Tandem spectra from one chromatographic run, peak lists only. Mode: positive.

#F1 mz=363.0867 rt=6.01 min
189.0556 1.00
131.0491 0.26
190.0589 0.10
336.0856 0.08
363.0873 0.06
361.1974 0.05

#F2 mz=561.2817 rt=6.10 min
303.1939 1.00
81.0310 0.38
243.1732 0.34
304.1964 0.19
542.1840 0.15
259.0954 0.13
245.1087 0.12
300.1687 0.12
488.2140 0.12
281.0784 0.12
337.1421 0.09
107.0862 0.09
302.1350 0.09
317.1713 0.08

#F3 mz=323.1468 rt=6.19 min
323.1471 1.00
280.1319 0.28
281.0791 0.27
203.1804 0.11
281.1372 0.09
270.0746 0.07
282.0805 0.07
299.0894 0.04
133.1008 0.04
105.0688 0.03
152.0718 0.03
201.1664 0.03
123.1196 0.03
204.1821 0.02

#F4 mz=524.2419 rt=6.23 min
280.1320 1.00
267.1008 0.21
281.1352 0.18
423.2178 0.05
268.1040 0.03
281.0810 0.03

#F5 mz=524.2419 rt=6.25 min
267.0999 1.00
280.1313 0.52
423.2163 0.26
281.0794 0.26
268.1031 0.13
281.1348 0.11
351.1947 0.09
189.0554 0.07
424.2222 0.06
335.2007 0.05
299.0903 0.05
282.0830 0.05
265.0854 0.04
245.1185 0.04

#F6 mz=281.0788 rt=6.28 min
281.0804 1.00
238.0913 0.03
279.0811 0.02
218.1701 0.02
95.0821 0.02
210.1324 0.02
116.0385 0.02
267.0857 0.02
164.1525 0.02
241.0178 0.02
172.0535 0.01
159.0304 0.01
213.0547 0.01
117.0551 0.01

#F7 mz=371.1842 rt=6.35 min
371.1850 1.00
120.0441 0.11
297.0752 0.07
369.1380 0.06
242.1151 0.06
315.0832 0.05
153.0178 0.05
204.1056 0.05
179.0355 0.04
298.0767 0.03
177.0542 0.02
233.0873 0.02
203.0713 0.02
203.1038 0.02

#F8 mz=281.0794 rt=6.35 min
281.0797 1.00
133.0652 0.18
135.0799 0.16
153.0745 0.15
271.0868 0.15
225.0996 0.14
229.1279 0.13
207.0697 0.12
274.0763 0.12
258.0809 0.11
196.1162 0.11
237.1430 0.10
208.1089 0.10
220.1162 0.10

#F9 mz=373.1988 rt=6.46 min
373.1998 1.00
150.0567 0.25
371.2436 0.18
234.1125 0.13
205.0954 0.08
315.1507 0.06
187.0766 0.05
203.1211 0.05
250.0826 0.05
371.1718 0.05
190.1352 0.05
319.1046 0.05
234.0806 0.05
146.0595 0.04

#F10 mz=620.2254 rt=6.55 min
376.1167 1.00
267.0993 0.86
387.1572 0.68
387.6631 0.42
500.1873 0.36
395.1503 0.31
500.7107 0.26
377.1190 0.26
291.1062 0.25
395.6528 0.24
388.1583 0.18
274.0869 0.17
283.0914 0.16
285.1120 0.14

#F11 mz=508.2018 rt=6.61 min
267.1001 1.00
245.1181 0.22
285.1102 0.20
395.1523 0.18
291.1068 0.13
268.1031 0.11
395.6518 0.08
265.0829 0.07
282.1024 0.06
246.1216 0.03

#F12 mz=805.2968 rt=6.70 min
493.1613 1.00
494.1638 0.27
265.0822 0.19
251.0676 0.06
495.1627 0.06
488.6877 0.04
489.1879 0.03
266.0878 0.03
496.1681 0.03

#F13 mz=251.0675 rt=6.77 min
251.0674 1.00
135.0445 0.61
209.0834 0.31
195.0673 0.11
237.0770 0.10
166.0859 0.09
136.0423 0.08
191.0721 0.08
157.9975 0.07
116.0477 0.06
249.1179 0.06
111.0794 0.06
234.0948 0.05
146.0650 0.05

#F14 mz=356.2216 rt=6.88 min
354.1346 1.00
356.2231 0.72
135.0439 0.58
324.0868 0.24
194.0807 0.23
339.1116 0.23
233.0795 0.17
284.0542 0.17
234.0840 0.17
300.0884 0.11
322.1054 0.08
121.0644 0.08
338.1035 0.08
298.0708 0.07

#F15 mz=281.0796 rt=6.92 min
281.0782 1.00
241.0919 0.16
237.1733 0.12
99.0816 0.11
191.0356 0.11
170.0398 0.10
178.0379 0.10
202.1709 0.09
279.1385 0.09
157.0627 0.09
279.2360 0.09
116.9842 0.09
122.0712 0.09
135.1164 0.09

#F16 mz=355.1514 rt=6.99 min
134.0603 1.00
355.1461 0.67
218.1176 0.40
353.1117 0.22
284.0541 0.19
152.0684 0.16
324.0865 0.15
161.0966 0.13
339.1076 0.12
353.2711 0.12
257.0843 0.11
205.0859 0.11
322.1122 0.09
331.0530 0.09

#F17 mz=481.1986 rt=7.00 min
481.2002 1.00
251.0687 0.98
200.1080 0.53
265.0828 0.19
269.0787 0.14
252.0711 0.13
196.1141 0.08
266.1536 0.06
181.0882 0.06
158.0591 0.05
467.3583 0.04
201.1123 0.04

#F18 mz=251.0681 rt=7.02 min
251.0680 1.00
204.1179 0.04
195.0658 0.03
249.1135 0.02
203.0535 0.02
123.0518 0.02
196.0686 0.02
131.0001 0.02
174.0640 0.02
183.0412 0.02
202.0574 0.02
235.1311 0.02
201.0523 0.01
208.1026 0.01

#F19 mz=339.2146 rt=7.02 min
339.2137 1.00
199.1694 0.31
284.0936 0.18
97.1012 0.11
85.0636 0.10
337.1084 0.08
141.0514 0.05
269.0666 0.05
241.0916 0.05
161.1335 0.03
100.0841 0.03
152.0650 0.02
209.0599 0.02
239.1812 0.02

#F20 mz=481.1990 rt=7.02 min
251.0689 1.00
481.1995 0.50
269.0794 0.29
200.1075 0.22
252.0736 0.14
265.0826 0.08
467.3578 0.04
196.1134 0.04
189.0545 0.04

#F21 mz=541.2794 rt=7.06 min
281.0807 1.00
317.2086 0.54
299.0901 0.25
349.0602 0.25
351.1902 0.20
229.0869 0.19
171.0810 0.15
230.0905 0.13
440.1979 0.12
189.0553 0.12
128.0613 0.11
237.1217 0.11
284.1306 0.11
258.0829 0.11

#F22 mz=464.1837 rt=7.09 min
265.0845 1.00
464.1845 0.72
266.0878 0.17
222.0900 0.15
240.1008 0.03

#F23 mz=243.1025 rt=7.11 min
243.1034 1.00
189.0544 0.63
131.0493 0.26
187.0396 0.19
201.0546 0.17
175.0401 0.15
159.0434 0.15
190.0588 0.09
173.0591 0.07
213.0540 0.07
117.0691 0.06
115.0535 0.06
229.0874 0.05
143.0485 0.05

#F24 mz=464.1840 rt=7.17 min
464.1835 1.00
265.0847 0.80
222.0878 0.26
266.0862 0.24
200.1084 0.15
158.0621 0.07
201.1119 0.05
288.0898 0.04
150.0918 0.03
355.1085 0.03
145.1066 0.03
295.2415 0.03
352.1642 0.03
401.1968 0.03

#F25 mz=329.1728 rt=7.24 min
169.0975 1.00
327.1590 0.29
329.1727 0.28
285.1139 0.11
81.0313 0.10
239.0692 0.10
327.2523 0.10
297.1102 0.09
243.1721 0.08
271.0956 0.07
313.1439 0.07
154.0738 0.06
170.1018 0.06
227.0728 0.05

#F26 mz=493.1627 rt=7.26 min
493.1639 1.00
265.0843 0.17
184.0732 0.08
251.0679 0.06
266.0897 0.04
267.0997 0.03
104.1074 0.03
213.0572 0.03
476.2244 0.02
229.0860 0.02
248.1427 0.02
386.1189 0.02
420.1641 0.01
460.1949 0.01

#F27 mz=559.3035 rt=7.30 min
331.2246 1.00
243.1718 0.32
332.2266 0.25
111.0415 0.24
81.0312 0.23
163.1486 0.11
203.1792 0.08
244.1726 0.08
391.1056 0.07
169.0848 0.05
365.2019 0.05
133.1024 0.05
251.0662 0.04
107.0855 0.04

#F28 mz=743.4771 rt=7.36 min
437.1927 1.00
365.2004 0.66
163.1465 0.56
203.1803 0.39
291.1129 0.32
203.0594 0.30
435.2401 0.25
145.0175 0.24
715.4244 0.22
163.0270 0.22
161.1341 0.20
419.1860 0.20
495.1443 0.19
438.2020 0.18

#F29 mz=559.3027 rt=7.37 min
331.2261 1.00
243.1718 0.34
81.0310 0.28
332.2267 0.21
111.0422 0.16
163.1489 0.08
169.0825 0.08
147.1174 0.05
333.2321 0.04
119.0845 0.04
557.2850 0.04
261.1857 0.04
251.0571 0.03
557.3936 0.03

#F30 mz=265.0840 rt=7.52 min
265.0853 1.00
218.0667 0.17
139.0593 0.15
250.1588 0.12
253.1154 0.12
93.0686 0.12
113.0595 0.12
219.0793 0.12
137.0942 0.11
139.0027 0.11
200.0625 0.11
110.9797 0.10
211.1455 0.09
185.1290 0.09

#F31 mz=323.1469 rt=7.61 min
323.1466 1.00
281.0777 0.23
299.0840 0.08
203.1773 0.07
211.0735 0.07
282.0823 0.07
145.0994 0.07
321.2420 0.06
290.0744 0.06
155.0835 0.05
259.1078 0.04
321.1685 0.04
239.0644 0.04
201.1623 0.04

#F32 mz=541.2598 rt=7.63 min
488.1360 1.00
439.1927 0.78
189.0560 0.73
368.1501 0.59
281.0776 0.45
307.1346 0.39
255.1021 0.34
314.1007 0.30
456.1070 0.29
313.1461 0.29
145.0650 0.27
440.1974 0.25
183.0798 0.22
237.1322 0.21

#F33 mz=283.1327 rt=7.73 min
271.0799 1.00
262.0738 0.36
189.0556 0.28
280.0857 0.11
283.1345 0.10
131.0481 0.07
177.0495 0.05
210.0675 0.05
159.0390 0.04
273.0746 0.04
272.0868 0.03
264.0667 0.03
165.0703 0.03

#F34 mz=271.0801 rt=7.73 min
271.0818 1.00
262.0765 0.83
189.0533 0.24
235.1412 0.23
190.0547 0.23
211.0727 0.20
115.0512 0.17
150.0245 0.16
210.0719 0.15
173.0289 0.14
177.0495 0.13
193.0694 0.13
223.0046 0.13
216.1059 0.13

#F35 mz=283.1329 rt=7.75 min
271.0813 1.00
262.0770 0.33
280.0840 0.26
189.0552 0.20
159.0360 0.10
210.0648 0.08
281.0798 0.07
283.1325 0.07
182.0704 0.06
195.0540 0.06
219.1729 0.06
131.0471 0.05
183.0794 0.05
203.0737 0.05

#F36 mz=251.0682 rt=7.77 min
251.0705 1.00
195.0657 0.13
159.0394 0.09
121.0629 0.08
105.0360 0.06
151.0899 0.06
131.0486 0.06
109.0988 0.06
123.0425 0.05
196.1216 0.04
162.1375 0.04

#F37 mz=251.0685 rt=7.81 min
251.0696 1.00
195.0710 0.11
163.1040 0.05
142.0238 0.05
149.0100 0.05
164.0446 0.05
240.1441 0.05
159.0311 0.04
219.0617 0.04
244.0694 0.04
218.1009 0.04
217.0408 0.03
95.0855 0.03
191.1426 0.03

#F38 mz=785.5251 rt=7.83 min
379.2166 1.00
141.0222 0.57
361.2061 0.38
177.0435 0.36
159.0330 0.35
481.2882 0.26
380.2202 0.24
463.2738 0.20
279.1115 0.16
319.1453 0.15
195.0546 0.15
235.0871 0.13
199.0662 0.12
217.0767 0.12

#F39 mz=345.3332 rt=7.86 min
243.2376 1.00
125.0911 0.75
81.0527 0.67
345.3342 0.36
244.2412 0.14
261.2544 0.09
143.1069 0.09
163.1936 0.08
107.1133 0.07
126.0955 0.06
203.2333 0.06
183.1498 0.05
147.1571 0.05
81.0917 0.05

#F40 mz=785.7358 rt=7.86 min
379.3182 1.00
159.0756 0.47
141.0600 0.43
361.3038 0.34
177.0909 0.33
380.3210 0.22
481.4127 0.20
461.4146 0.20
217.1340 0.19
279.1852 0.17
195.1059 0.15
235.1486 0.14
463.3953 0.13
319.2313 0.13

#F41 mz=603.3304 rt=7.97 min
345.2420 1.00
243.1735 0.46
343.2273 0.26
81.0314 0.24
125.0578 0.22
346.2405 0.21
288.0829 0.18
349.1397 0.15
281.0786 0.12
356.1458 0.12
244.1753 0.09
183.0987 0.08
386.1154 0.06
299.0881 0.06

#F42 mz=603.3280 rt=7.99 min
345.2412 1.00
243.1725 0.42
125.0571 0.24
346.2449 0.21
343.2254 0.17
81.0310 0.14
349.1446 0.09
281.0773 0.09
244.1734 0.08
288.0873 0.08
356.1512 0.07
272.0752 0.06
344.2295 0.05
99.0782 0.05

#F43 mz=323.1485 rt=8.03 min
323.1476 1.00
281.0804 0.55
282.0883 0.13
299.0952 0.09
297.1126 0.08
311.1210 0.07
291.0976 0.07
93.0702 0.06
239.0668 0.06
170.0748 0.05
266.0503 0.05
321.2489 0.05
275.0646 0.05
264.1021 0.04

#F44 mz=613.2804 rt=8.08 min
613.2823 1.00
371.1805 0.22
511.2108 0.21
387.1087 0.11
511.1530 0.10
393.1343 0.09
403.0961 0.08
495.3381 0.08
513.2076 0.08
368.1559 0.08
384.1044 0.08
243.0625 0.07
377.1003 0.07
391.1356 0.07

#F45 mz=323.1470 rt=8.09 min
323.1477 1.00
281.0813 0.29
203.1787 0.11
299.0940 0.10
321.2419 0.06
161.1308 0.05
203.0383 0.05
135.0462 0.05
219.1789 0.04
297.1127 0.03
177.0252 0.03
282.0844 0.03
107.0826 0.03
211.0778 0.03

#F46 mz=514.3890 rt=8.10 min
514.3929 1.00
437.3358 0.11
512.3710 0.11
259.0944 0.07
187.1473 0.06
83.0473 0.05
161.1352 0.04
477.1841 0.04
456.3668 0.04
455.3557 0.04
121.1045 0.04
282.0793 0.03
372.1399 0.03
195.1033 0.03

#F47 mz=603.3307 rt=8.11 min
345.2415 1.00
243.1705 0.32
81.0311 0.27
346.2440 0.19
125.0573 0.14
349.1437 0.13
386.0997 0.11
281.0795 0.09
163.1486 0.08
379.2570 0.06
476.1388 0.06
229.0854 0.05
244.1801 0.05
274.0724 0.05

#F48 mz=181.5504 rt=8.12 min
177.0459 1.00
141.0255 0.57
159.0310 0.41
102.0041 0.15
134.0184 0.14
179.0358 0.14
178.0545 0.13
109.0292 0.12
170.0393 0.11
157.0640 0.10
152.0311 0.09
168.0572 0.09
105.8615 0.09
127.0382 0.09

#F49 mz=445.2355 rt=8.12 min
445.2365 1.00
215.0312 0.43
283.0934 0.28
443.2524 0.26
183.0421 0.14
111.1229 0.11
266.0919 0.11
403.1866 0.11
179.0424 0.10
229.0869 0.10
233.1356 0.10
135.1173 0.10
345.2444 0.10
389.0810 0.10

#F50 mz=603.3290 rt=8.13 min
345.2410 1.00
243.1729 0.34
125.0573 0.24
346.2469 0.23
600.3790 0.14
281.0821 0.14
81.0302 0.13
601.3836 0.12
261.1844 0.10
600.8854 0.09
343.2288 0.09
375.2570 0.08
386.1096 0.06
288.0807 0.06

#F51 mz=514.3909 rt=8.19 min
514.3934 1.00
512.3245 0.66
512.8261 0.60
259.0977 0.19
512.3843 0.09
173.1328 0.06
455.3502 0.05
281.0762 0.05
282.0755 0.05
177.1098 0.04
493.2868 0.04
385.8734 0.04
437.3469 0.04
187.1531 0.04

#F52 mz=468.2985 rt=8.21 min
468.2979 1.00
229.0873 0.12
243.1001 0.09
465.7833 0.07
133.0870 0.07
210.1187 0.06
177.1111 0.06
161.0604 0.05
107.0868 0.04
188.1046 0.04
465.2775 0.04
319.1630 0.03
409.3458 0.03
166.0910 0.03

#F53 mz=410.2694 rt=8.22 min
410.2708 1.00
180.0661 0.57
121.0293 0.17
164.0723 0.11
248.1296 0.08
181.0674 0.06
165.0769 0.04
107.0521 0.04
342.2164 0.04
122.0343 0.04
405.1252 0.03
90.9769 0.02
345.2325 0.02
387.1078 0.02

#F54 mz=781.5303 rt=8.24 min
781.5311 1.00
523.3405 0.02
163.1486 0.01
203.1791 0.01
445.2735 0.01
778.5847 0.01
777.5829 0.01
201.0590 0.01
147.1189 0.01
109.1014 0.01
379.2168 0.01
281.0747 0.01
229.0971 0.01
455.2252 0.01

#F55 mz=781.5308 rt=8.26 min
781.5317 1.00
523.3431 0.22
524.3473 0.09
397.2748 0.07
345.2382 0.07
107.0872 0.06
338.2759 0.05
163.1470 0.04
229.0859 0.04
402.0872 0.04
225.1116 0.04
461.2807 0.04
544.0964 0.04
346.0848 0.04

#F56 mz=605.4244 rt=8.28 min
605.4244 1.00
345.2417 0.10
365.1384 0.04
243.1707 0.04
505.1657 0.02
349.1390 0.02
125.0568 0.02
281.0758 0.02
81.0314 0.02
346.2417 0.02
344.2294 0.01
379.2598 0.01
386.1000 0.01
229.0843 0.01

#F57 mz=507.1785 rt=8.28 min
281.0778 1.00
507.1823 0.84
265.0847 0.63
251.0687 0.60
282.0816 0.24
299.0913 0.17
252.0719 0.16
269.0826 0.09
245.1158 0.06
259.0963 0.06
287.7274 0.05
213.0598 0.05
266.0810 0.05
379.2179 0.05

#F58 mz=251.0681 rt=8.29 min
251.0681 1.00
195.0637 0.11
186.0524 0.04
139.1488 0.03
98.9923 0.03
97.1069 0.03
188.0002 0.03
113.0630 0.03
198.1139 0.03
98.1043 0.03
123.0844 0.03
211.0685 0.03
190.0549 0.03
191.1490 0.02

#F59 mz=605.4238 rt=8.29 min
605.4238 1.00
345.2411 0.09
365.1350 0.05
505.1682 0.04
243.1726 0.03
346.2407 0.03
506.1584 0.02
349.1486 0.02
81.0309 0.01
189.0537 0.01
281.0855 0.01
491.1331 0.01
379.2644 0.01
386.1089 0.01

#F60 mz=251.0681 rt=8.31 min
251.0694 1.00
195.0576 0.05
178.0609 0.05
183.0675 0.04
212.0740 0.04
103.0681 0.04
221.0800 0.04
80.0517 0.04
172.0899 0.04
81.0685 0.03
225.0542 0.03
177.0448 0.03
168.0429 0.03
105.0358 0.03

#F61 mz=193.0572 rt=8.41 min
170.0406 1.00
152.0295 0.71
179.0461 0.63
128.0599 0.46
134.0188 0.46
143.0247 0.41
184.0498 0.37
89.9619 0.20
135.0835 0.20
178.0569 0.20
142.0294 0.20
99.9917 0.18
171.0840 0.18
135.0102 0.16

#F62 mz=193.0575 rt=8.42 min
143.0263 1.00
161.0369 0.64
193.0547 0.52
170.0443 0.43
134.0211 0.27
160.0384 0.23
133.0599 0.19
123.0105 0.17
171.0244 0.17
126.0815 0.15
135.0449 0.15
107.0908 0.15
106.0268 0.14
141.0710 0.14

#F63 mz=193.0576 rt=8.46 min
170.0417 1.00
193.0578 0.66
161.0366 0.39
120.0902 0.32
155.0845 0.32
178.0569 0.28
134.0215 0.24
115.1537 0.21
129.0777 0.19
178.1129 0.18
135.0331 0.18
110.0089 0.17
77.0408 0.17
152.0131 0.17

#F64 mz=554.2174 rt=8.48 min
554.2162 1.00
310.1079 0.45
338.1012 0.42
229.0863 0.26
327.1571 0.12
257.0827 0.10
311.1017 0.10
324.1344 0.09
267.0360 0.08
84.9560 0.08
141.0682 0.08
205.0537 0.08
355.0895 0.08
383.1156 0.08

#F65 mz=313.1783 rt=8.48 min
313.1821 1.00
189.0539 0.79
311.1249 0.68
257.0843 0.43
257.1184 0.43
286.0738 0.39
271.0980 0.36
242.0503 0.33
164.0822 0.25
187.0727 0.24
147.1206 0.23
182.9911 0.22
258.0913 0.22
281.1433 0.22

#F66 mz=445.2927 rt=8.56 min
445.2970 1.00
343.2233 0.96
285.1822 0.79
403.1878 0.61
81.0297 0.36
241.1604 0.36
344.2297 0.33
195.0536 0.29
125.0592 0.26
404.1943 0.20
161.1276 0.19
119.0858 0.17
159.1178 0.17
201.1635 0.16

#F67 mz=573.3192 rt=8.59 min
345.2399 1.00
243.1718 0.36
125.0563 0.19
346.2486 0.19
81.0320 0.18
203.1767 0.16
121.0998 0.11
343.2209 0.09
349.1405 0.08
244.1760 0.08
339.0300 0.08
185.0609 0.07
251.0691 0.07
471.2467 0.06

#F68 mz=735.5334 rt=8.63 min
379.2620 1.00
380.2657 0.25
217.1204 0.19

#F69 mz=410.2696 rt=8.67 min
410.2700 1.00
121.0283 0.53
180.0658 0.23
248.1276 0.06
122.0307 0.05
342.2094 0.03
164.0735 0.02
387.1183 0.02
107.0487 0.02
181.0669 0.02
405.1259 0.02

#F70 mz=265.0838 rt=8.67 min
265.0866 1.00
195.0554 0.45
182.0474 0.25
133.1074 0.23
159.0376 0.22
252.1265 0.19
182.9718 0.16
119.0891 0.16
229.1210 0.16
177.0439 0.15
243.1359 0.13
114.0600 0.12
213.0197 0.12
240.9576 0.12

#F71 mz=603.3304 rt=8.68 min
345.2417 1.00
243.1744 0.53
346.2444 0.31
349.1423 0.27
379.2639 0.26
81.0308 0.23
125.0567 0.20
386.1074 0.16
261.1892 0.13
282.0795 0.12
343.2233 0.11
369.1098 0.09
264.0607 0.09
275.0764 0.09

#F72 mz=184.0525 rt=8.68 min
175.9141 1.00
161.0354 0.61
152.0304 0.59
152.1944 0.40
159.9772 0.39
128.0640 0.38
180.0555 0.35
129.0771 0.30
143.9601 0.28
140.9835 0.27
143.9969 0.27
95.0504 0.26
97.9692 0.26
113.9612 0.26

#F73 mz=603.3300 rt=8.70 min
345.2393 1.00
243.1704 0.40
346.2440 0.32
281.0786 0.24
386.1042 0.23
125.0571 0.22
371.1113 0.20
349.1431 0.16
81.0315 0.16
163.1475 0.15
211.1136 0.13
266.0682 0.12
491.1409 0.12
215.1541 0.11

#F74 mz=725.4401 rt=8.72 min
403.1894 1.00
404.1927 0.30
345.2394 0.26
349.1413 0.08
346.2405 0.08
81.0300 0.04
243.1757 0.04
473.1362 0.04
494.3333 0.03
203.1817 0.03

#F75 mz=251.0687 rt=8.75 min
251.0701 1.00
228.0923 0.68
237.1002 0.35
219.0887 0.23
210.0841 0.18
207.0824 0.17
249.1121 0.17
213.0700 0.15
186.0489 0.15
197.0866 0.14
179.0584 0.13
168.0498 0.12
133.1060 0.11
190.0480 0.11

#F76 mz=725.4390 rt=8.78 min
403.1873 1.00
404.1933 0.28
345.2418 0.23
349.1501 0.11
347.2557 0.08
229.0891 0.07
343.2211 0.05
405.1978 0.05
483.1709 0.04
161.1277 0.04
288.0783 0.04
481.2812 0.03
126.0644 0.03
495.1828 0.03

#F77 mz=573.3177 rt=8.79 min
345.2415 1.00
243.1706 0.46
346.2465 0.35
81.0310 0.25
125.0566 0.19
344.2288 0.12
349.1394 0.12
343.2231 0.09
229.0771 0.08
251.0665 0.08
335.1811 0.08
119.0870 0.07
347.2538 0.07
343.0522 0.07

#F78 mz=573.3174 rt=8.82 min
345.2414 1.00
346.2435 0.41
243.1702 0.29
343.2251 0.23
570.2535 0.21
125.0575 0.20
349.1376 0.18
81.0308 0.17
244.1753 0.07
347.2633 0.06
107.0863 0.06
147.1179 0.06
317.1799 0.06
571.2603 0.06

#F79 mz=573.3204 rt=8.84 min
345.2415 1.00
243.1744 0.39
346.2483 0.33
570.2507 0.30
125.0592 0.27
326.1415 0.26
354.1323 0.20
258.0763 0.19
349.1410 0.17
571.2513 0.17
317.1789 0.15
81.0298 0.14
351.1239 0.13
311.0941 0.12

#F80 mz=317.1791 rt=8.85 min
287.0711 1.00
286.0693 0.71
269.1390 0.58
101.0615 0.48
258.0744 0.48
284.0582 0.46
273.0795 0.45
107.0869 0.39
195.0591 0.37
288.0505 0.37
285.0835 0.36
135.0818 0.34
156.1001 0.34
219.0964 0.34

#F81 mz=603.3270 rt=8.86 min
345.2422 1.00
243.1701 0.67
81.0307 0.49
349.1440 0.43
125.0577 0.33
281.0749 0.28
346.2387 0.27
183.1015 0.11
431.1929 0.09
365.1355 0.09
244.1811 0.09
248.0618 0.09
345.2044 0.09
203.1763 0.08

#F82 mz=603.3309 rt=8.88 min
345.2410 1.00
243.1740 0.33
81.0318 0.24
349.1443 0.24
125.0574 0.22
346.2403 0.20
491.1440 0.12
244.1761 0.12
126.0591 0.10
379.2559 0.09
229.0847 0.08
350.1435 0.07
446.2443 0.06
283.1132 0.06

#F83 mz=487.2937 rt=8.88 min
259.0977 1.00
263.0476 0.42
148.9967 0.35
375.1726 0.33
319.1114 0.33
431.2385 0.30
260.1001 0.29
189.0540 0.26
339.2922 0.15
376.1768 0.13
264.0469 0.13
265.0884 0.12
386.1288 0.12
320.1139 0.11

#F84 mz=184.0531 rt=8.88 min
161.0364 1.00
170.0434 0.75
143.0260 0.71
152.0320 0.62
114.9566 0.50
113.9687 0.40
129.0697 0.32
143.9564 0.26
134.0193 0.24
128.9593 0.21
182.0539 0.21
83.9283 0.20
121.0314 0.20
137.9641 0.20

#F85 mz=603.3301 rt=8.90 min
345.2397 1.00
349.1383 0.22
243.1735 0.20
125.0581 0.19
346.2443 0.15
81.0293 0.14
491.1334 0.10
386.1045 0.09
281.0761 0.08
377.1193 0.06
261.1846 0.06
266.0733 0.06
213.0524 0.05
379.2540 0.05

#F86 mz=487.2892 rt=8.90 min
259.0968 1.00
487.2904 0.49
375.1729 0.47
431.2301 0.44
229.0901 0.21
243.0984 0.19
189.0524 0.19
376.1744 0.18
263.0428 0.18
149.0047 0.17
251.0702 0.16
213.0556 0.16
261.1885 0.15
339.2970 0.14

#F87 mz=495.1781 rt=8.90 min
265.0844 1.00
251.0682 0.41
267.0975 0.19
266.0870 0.19
311.1274 0.15
273.0751 0.11
268.1008 0.10
252.0700 0.07
493.1595 0.07
257.1275 0.06
169.1192 0.06
285.1077 0.06
255.0648 0.05
269.0818 0.05

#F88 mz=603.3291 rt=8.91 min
345.2400 1.00
243.1728 0.23
346.2412 0.22
81.0293 0.12
491.1397 0.09
281.0740 0.08
183.1001 0.08
349.1292 0.07
125.0543 0.06
184.1011 0.06
369.1102 0.06
387.1122 0.05
143.0656 0.05
264.0706 0.05

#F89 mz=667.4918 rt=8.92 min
345.2375 1.00
349.1403 0.34
243.1724 0.26
125.0568 0.23
346.2418 0.18
203.1773 0.11
159.0330 0.09
366.0692 0.08
126.0588 0.07
435.1273 0.07
350.1395 0.07
281.0797 0.07
532.2657 0.07
245.0766 0.06

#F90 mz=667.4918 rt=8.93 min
345.2388 1.00
243.1746 0.22
125.0582 0.19
349.1461 0.13
346.2433 0.09
244.1762 0.06
423.3278 0.04
163.1491 0.04
340.0784 0.04
437.1841 0.04
141.0222 0.04
222.1974 0.04
439.6666 0.04
281.0789 0.04

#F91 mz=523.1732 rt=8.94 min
265.0842 1.00
281.0777 0.55
267.0966 0.45
371.1024 0.20
266.0821 0.18
95.0841 0.16
229.0851 0.13
405.1217 0.13
453.1860 0.13
163.1525 0.12
401.2049 0.11
261.1409 0.10
285.0934 0.10
242.0734 0.09

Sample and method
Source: Citrus sinensis
Mass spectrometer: maXis 4G
Preparation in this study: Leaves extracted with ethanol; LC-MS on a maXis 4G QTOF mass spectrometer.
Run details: extract: ethanol; method: maXis 4G LC-MS; material: leaf
Title: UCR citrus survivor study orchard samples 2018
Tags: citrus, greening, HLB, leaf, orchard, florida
